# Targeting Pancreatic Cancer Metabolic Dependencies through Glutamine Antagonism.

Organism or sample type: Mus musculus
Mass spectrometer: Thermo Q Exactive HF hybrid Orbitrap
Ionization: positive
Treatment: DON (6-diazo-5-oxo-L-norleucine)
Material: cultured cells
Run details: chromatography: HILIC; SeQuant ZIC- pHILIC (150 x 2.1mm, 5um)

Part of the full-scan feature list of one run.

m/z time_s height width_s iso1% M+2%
361.181 691 6.0e4 16 - -
309.089 693 2.4e5 13 - -
130.024 693 1.6e5 19 - -
615.172 693 1.5e5 11 30 -
147.109 693 1.4e5 13 - -
637.154 693 1.4e5 13 - -
78.019 693 1.3e5 7 - -
358.163 693 1.3e5 15 - -
76.022 693 8.8e4 15 - -
142.032 693 7.7e4 20 - -
229.118 693 7.4e4 15 - -
386.067 693 6.8e4 16 - -
219.098 693 5.5e4 13 - -
121.898 693 5.0e4 11 - -
225.053 693 4.5e4 15 - -
233.059 694 2.3e5 13 - -
148.073 694 1.9e5 12 - -
130.077 694 1.8e5 8 - -
121.909 694 1.3e5 9 - -
291.064 694 7.7e4 13 - -
100.022 694 7.6e4 17 - -
77.985 694 6.1e4 9 - -
121.884 694 5.9e4 15 - -
245.059 694 5.5e4 13 - -
99.056 694 4.8e4 31 - -
290.080 694 4.2e4 17 - -
194.117 694 4.0e4 39 - -
88.022 694 3.7e4 13 - -
147.095 694 3.4e4 12 - -
130.065 694 3.3e4 9 - -
147.108 695 1.6e5 15 - -
77.996 695 1.2e5 5 - -
147.045 695 1.0e5 15 - -
308.187 695 9.8e4 8 - -
117.066 695 7.4e4 13 - -
88.113 695 5.2e4 20 - -
371.314 695 4.4e4 88 - -
276.155 695 4.3e4 13 - -
116.017 695 3.6e4 9 - -
147.012 695 3.3e4 13 - -
103.956 696 1.2e5 23 - -
78.019 696 9.1e4 6 - -
477.068 696 7.8e4 20 - -
121.910 696 7.8e4 5 - -
117.066 696 7.3e4 13 - -
233.076 696 7.0e4 11 - -
124.087 696 5.5e4 83 - -
167.049 696 4.5e4 9 - -
313.175 696 4.2e4 44 - -
241.154 696 4.1e4 26 - -
433.104 696 3.8e4 9 - -
88.076 698 1.1e5 9 - -
134.045 698 8.8e4 9 - -
146.165 698 6.0e4 50 - -
190.071 698 5.1e4 12 - -
251.036 698 4.5e4 6 - -
391.181 698 4.3e4 9 - -
123.040 698 3.3e4 28 - -
212.040 699 2.2e5 23 - -
77.995 699 8.8e4 5 - -
748.610 699 5.7e4 12 - -
108.012 699 4.0e4 14 - -
301.142 699 4.0e4 10 - -
72.045 700 9.3e4 12 - -
484.105 700 4.6e4 14 - -
523.046 700 4.1e4 8 - -
365.105 702 7.2e4 13 - -
244.165 702 3.8e4 23 - -
272.172 703 3.5e4 15 - -
169.986 704 2.4e5 13 - -
87.056 704 1.1e5 11 - -
77.982 704 4.3e4 29 - -
148.027 705 1.8e5 7 - -
263.073 705 9.4e4 12 - -
101.060 705 6.5e4 13 - -
236.072 705 6.3e4 21 - -
160.181 705 5.1e4 46 - -
121.966 705 4.0e4 34 - -
116.034 705 3.9e4 11 - -
128.071 705 3.6e4 31 - -
148.094 707 2.3e5 12 - -
568.182 707 2.0e5 13 23 -
118.086 707 1.9e5 12 - -
306.128 707 8.3e4 14 - -
204.134 707 7.7e4 10 - -
202.071 707 7.2e4 14 - -
815.697 707 7.1e4 15 48 -
138.055 707 5.2e4 15 - -
79.042 707 5.1e4 16 - -
212.208 707 5.0e4 24 - -
353.050 707 4.3e4 12 - -
333.176 707 3.9e4 9 - -
84.031 707 3.9e4 16 - -
546.201 707 3.6e4 12 - -
470.142 707 3.5e4 11 - -
144.066 707 3.4e4 8 - -
143.081 707 3.4e4 36 - -
121.883 708 1.7e5 8 - -
425.043 708 8.5e4 22 - -
121.881 708 8.3e4 12 - -
